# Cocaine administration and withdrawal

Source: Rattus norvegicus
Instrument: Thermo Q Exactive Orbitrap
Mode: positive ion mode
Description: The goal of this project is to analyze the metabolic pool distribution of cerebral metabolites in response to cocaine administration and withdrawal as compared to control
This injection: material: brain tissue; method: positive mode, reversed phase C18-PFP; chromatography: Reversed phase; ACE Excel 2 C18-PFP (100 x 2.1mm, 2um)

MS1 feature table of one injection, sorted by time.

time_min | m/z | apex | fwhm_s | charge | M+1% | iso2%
1.89 | 225.1 | 1.2e5 | 3 | - | - | -
1.89 | 225.9 | 8.8e4 | 2 | - | - | -
1.89 | 363.8 | 5.3e4 | 1 | - | - | -
1.89 | 411.9 | 4.4e4 | 2 | - | - | -
1.89 | 296.9 | 4.3e4 | 3 | - | - | -
1.89 | 279.1 | 3.9e4 | 3 | - | - | -
1.89 | 265.0 | 3.3e4 | 2 | - | - | -
1.90 | 277.1 | 9.7e4 | 2 | - | - | -
1.90 | 362.1 | 6.3e4 | 3 | - | - | -
1.90 | 526.7 | 3.4e4 | 2 | 1 | 40 | -
1.91 | 246.2 | 4.1e4 | 3 | - | - | -
1.91 | 250.3 | 3.6e4 | 10 | - | - | -
1.91 | 550.6 | 9.5e4 | 2 | - | - | -
1.91 | 413.3 | 9.1e4 | 1 | - | - | -
1.91 | 221.1 | 4.9e4 | 4 | - | - | -
1.91 | 260.0 | 4.8e4 | 2 | 1 | 30 | -
1.91 | 251.2 | 4.3e4 | 3 | - | - | -
1.91 | 682.0 | 4.2e4 | 3 | - | - | -
1.91 | 303.2 | 3.3e4 | 2 | - | - | -
1.92 | 203.2 | 1.1e5 | 2 | - | - | -
1.92 | 404.1 | 8.4e4 | 3 | 1 | 27 | 27
1.92 | 145.2 | 7.5e4 | 19 | - | - | -
1.92 | 95.4 | 6.2e4 | 6 | - | - | -
1.92 | 204.2 | 4.2e4 | 2 | - | - | -
1.92 | 160.2 | 4.4e4 | 2 | - | - | -
1.92 | 398.1 | 3.3e4 | 3 | - | - | -
1.92 | 686.5 | 3.2e4 | 2 | 1 | 19 | -
1.93 | 490.1 | 3.9e4 | 4 | 1 | 27 | -
1.94 | 418.2 | 9.6e4 | 2 | 1 | 30 | -
1.94 | 455.5 | 8.8e4 | 2 | - | - | -
1.94 | 429.4 | 8.2e4 | 2 | - | - | -
1.94 | 478.9 | 7.9e4 | 2 | - | - | -
1.95 | 257.1 | 1.4e5 | 2 | - | - | -
1.95 | 856.2 | 3.2e4 | 2 | 1 | 38 | -
1.95 | 352.1 | 1.0e5 | 7 | - | - | -
1.95 | 551.0 | 9.6e4 | 3 | 1 | 40 | -
1.95 | 384.9 | 8.7e4 | 4 | 1 | 32 | -
1.95 | 462.7 | 3.9e4 | 2 | - | - | -
1.96 | 194.2 | 1.3e5 | 2 | - | - | -
1.96 | 362.2 | 5.9e4 | 2 | - | - | -
1.96 | 504.0 | 5.5e4 | 2 | 1 | 29 | -
1.96 | 192.1 | 4.5e4 | 2 | - | - | -
1.97 | 536.2 | 9.4e4 | 3 | 1 | 51 | 18
1.97 | 210.0 | 6.1e4 | 3 | - | - | -
1.97 | 542.2 | 3.2e4 | 2 | 1 | 35 | -
1.97 | 343.2 | 1.4e5 | 2 | - | - | -
1.97 | 212.1 | 1.0e5 | 5 | - | - | -
1.97 | 223.2 | 7.0e4 | 4 | - | - | -
1.97 | 514.0 | 5.4e4 | 2 | 1 | 29 | 16
1.97 | 382.2 | 5.0e4 | 2 | 1 | 25 | -
1.97 | 449.2 | 3.6e4 | 2 | - | - | -
1.97 | 226.2 | 3.5e4 | 2 | - | - | -
1.97 | 787.8 | 3.2e4 | 1 | - | - | -
1.98 | 195.2 | 1.2e5 | 5 | - | - | -
1.98 | 189.1 | 1.1e5 | 2 | 1 | 20 | -
1.98 | 501.0 | 6.3e4 | 3 | 1 | 26 | -
1.98 | 351.4 | 4.3e4 | 3 | - | - | -
1.98 | 263.9 | 6.0e4 | 2 | - | - | -
1.98 | 402.5 | 5.6e4 | 4 | - | - | -
1.98 | 219.2 | 5.4e4 | 2 | - | - | -
1.98 | 526.5 | 3.8e4 | 2 | - | - | -
1.98 | 298.2 | 3.4e4 | 3 | - | - | -
1.98 | 681.9 | 3.3e4 | 2 | 1 | 45 | -
1.99 | 246.2 | 4.2e4 | 2 | - | - | -
1.99 | 445.5 | 3.6e4 | 4 | - | - | -
2.00 | 133.1 | 1.4e5 | 2 | - | - | -
2.00 | 150.1 | 9.6e4 | 2 | - | - | -
2.00 | 434.3 | 7.6e4 | 2 | - | - | -
2.00 | 435.0 | 5.5e4 | 2 | - | - | -
2.00 | 290.1 | 5.1e4 | 2 | - | - | -
2.00 | 165.0 | 3.8e4 | 2 | - | - | -
2.00 | 341.8 | 3.2e4 | 2 | - | - | -
2.01 | 249.2 | 8.2e4 | 9 | - | - | -
2.01 | 532.3 | 3.9e4 | 2 | 1 | 39 | -
2.01 | 234.1 | 3.8e4 | 6 | - | - | -
2.01 | 260.2 | 3.6e4 | 2 | - | - | -
2.01 | 562.9 | 6.7e4 | 3 | - | - | -
2.01 | 403.9 | 5.2e4 | 2 | - | - | -
2.03 | 242.2 | 8.0e4 | 2 | - | - | -
2.03 | 492.1 | 7.9e4 | 2 | - | - | -
2.03 | 437.7 | 7.7e4 | 1 | - | - | -
2.03 | 451.5 | 5.3e4 | 1 | - | - | -
2.03 | 710.7 | 4.8e4 | 1 | 1 | 36 | -
2.03 | 319.1 | 4.6e4 | 2 | 1 | 35 | -
2.03 | 671.8 | 4.3e4 | 2 | - | - | -
2.03 | 239.1 | 4.1e4 | 2 | - | - | -
2.03 | 238.2 | 5.5e4 | 2 | - | - | -
2.03 | 475.0 | 3.8e4 | 3 | 1 | 41 | -
2.04 | 520.0 | 1.0e5 | 2 | 1 | 19 | -
2.04 | 382.1 | 9.6e4 | 1 | - | - | -
2.04 | 576.8 | 6.9e4 | 1 | - | - | -
2.04 | 478.6 | 6.4e4 | 2 | - | - | -
2.04 | 378.9 | 5.6e4 | 2 | - | - | -
2.04 | 536.9 | 4.2e4 | 2 | 1 | 35 | -
2.05 | 740.8 | 1.3e5 | 2 | - | - | -
2.05 | 731.7 | 7.3e4 | 2 | - | - | -
2.05 | 184.2 | 4.5e4 | 3 | - | - | -
2.05 | 740.1 | 3.3e4 | 2 | - | - | -
2.05 | 489.1 | 3.2e4 | 1 | - | - | -
2.06 | 512.2 | 1.5e5 | 2 | 1 | 18 | -
